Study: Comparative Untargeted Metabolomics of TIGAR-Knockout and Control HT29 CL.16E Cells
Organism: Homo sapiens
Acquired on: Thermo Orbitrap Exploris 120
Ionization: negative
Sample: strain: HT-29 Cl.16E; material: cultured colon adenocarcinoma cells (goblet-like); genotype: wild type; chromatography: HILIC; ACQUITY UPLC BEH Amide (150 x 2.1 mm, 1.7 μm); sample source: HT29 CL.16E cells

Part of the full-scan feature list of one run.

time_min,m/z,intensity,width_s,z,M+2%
2.76,694.667,1.2e6,52,-,-
2.76,982.010,8.7e5,36,-,-
2.76,943.346,5.6e5,9,-,-
2.76,1016.680,5.2e5,3,-,-
2.77,837.340,1.4e6,49,1,-
2.77,979.348,1.1e6,47,-,-
2.77,837.507,8.9e5,16,-,-
2.77,947.008,7.6e5,2,-,-
2.77,498.325,5.8e5,34,-,-
2.77,764.672,5.8e5,6,-,-
2.77,874.007,9.4e5,37,-,-
2.77,784.337,5.7e5,13,-,-
2.78,687.999,2.7e6,3,1,109
2.78,691.992,1.5e6,2,1,-
2.78,892.008,6.3e5,3,-,-
2.79,836.508,8.2e5,14,-,-
2.79,876.005,5.3e5,19,-,-
2.79,767.335,4.7e5,35,-,-
2.80,140.976,1.6e6,70,-,-
2.80,176.056,9.1e5,33,-,-
2.80,945.510,1.0e6,25,-,-
2.80,890.510,5.2e5,7,-,-
2.80,931.760,4.7e5,14,-,-
2.81,732.000,6.6e5,9,-,-
2.82,112.988,1.0e6,18,-,-
2.82,273.128,9.5e5,34,-,-
2.82,943.513,8.6e5,27,-,-
2.82,730.668,5.6e5,7,-,-
2.83,977.351,5.5e5,16,-,-
2.83,840.669,5.3e5,5,-,-
2.84,837.008,1.1e6,32,-,-
2.85,242.176,1.2e6,6,1,-
2.87,839.504,6.0e5,5,-,-
2.87,866.547,4.7e5,4,1,-
2.88,978.682,1.1e6,46,-,-
2.90,305.097,7.3e5,4,-,-
2.90,826.553,6.1e5,4,1,-
2.90,261.107,5.2e5,4,-,-
2.90,841.535,6.3e5,3,-,-
2.92,840.532,1.3e6,4,-,-
2.92,842.549,6.8e5,5,-,-
2.92,171.043,5.3e5,4,-,-
2.95,814.516,9.0e5,3,1,19
2.96,820.563,5.4e6,4,1,31
2.96,818.548,1.8e6,3,1,-
2.96,183.007,1.0e6,10,-,-
2.96,816.533,8.9e5,5,-,-
2.96,750.521,5.6e5,5,1,33
2.96,230.025,4.8e5,11,-,-
2.97,806.547,9.1e5,4,1,33
2.97,780.569,6.5e5,5,-,-
2.97,200.050,5.6e5,31,-,-
2.98,778.552,8.6e5,4,-,-
2.98,167.837,7.5e5,2,-,-
2.98,88.060,6.7e5,2,-,-
2.99,100.004,1.4e6,12,-,-
2.99,228.028,1.2e6,9,-,-
2.99,790.516,1.0e6,4,1,-
2.99,88.060,6.5e5,2,-,-
3.00,794.547,5.6e6,4,1,36
3.00,166.018,6.9e5,14,-,-
3.00,300.068,4.9e5,24,-,-
3.00,284.047,4.1e6,5,-,-
3.00,752.537,1.9e6,4,1,32
3.00,101.036,1.1e6,6,-,-
3.00,780.532,1.1e6,3,1,34
3.00,778.516,9.9e5,3,1,23
3.00,119.035,7.9e5,12,-,-
3.00,167.837,7.5e5,2,-,-
3.01,129.031,4.8e6,2,1,-
3.01,85.169,7.0e5,1,-,-
3.01,246.073,4.9e6,5,1,-
3.01,156.041,6.4e5,5,-,-
3.01,212.068,5.4e5,22,-,-
3.01,201.052,5.4e5,6,-,-
3.02,764.500,5.6e6,3,1,21
3.02,85.169,8.1e5,2,-,-
3.02,371.104,8.0e5,32,-,-
3.02,173.057,5.2e5,5,-,-
3.02,285.050,5.0e5,4,-,-
3.03,129.031,4.5e6,3,1,-
3.03,283.053,1.1e6,5,-,-
3.03,824.475,5.1e5,3,-,-
3.03,167.837,6.7e5,2,-,-
3.04,752.501,8.9e5,3,1,37
3.05,738.485,4.2e6,3,1,31
3.06,288.047,3.2e6,4,1,-
3.06,215.014,2.5e6,12,1,-
3.06,177.040,1.0e6,13,-,-
3.06,225.052,7.1e5,5,-,-
3.06,324.024,5.5e5,3,-,-
3.06,742.497,5.5e5,3,1,-
3.08,712.469,8.9e5,3,1,34
3.08,409.074,1.5e6,3,1,38
3.08,445.051,9.0e5,2,1,72
3.08,167.837,6.3e5,2,-,-
3.08,129.019,5.2e5,13,-,-
3.08,214.021,4.7e5,12,-,-
3.09,553.307,9.3e5,3,1,-
3.11,556.306,1.2e6,4,1,-
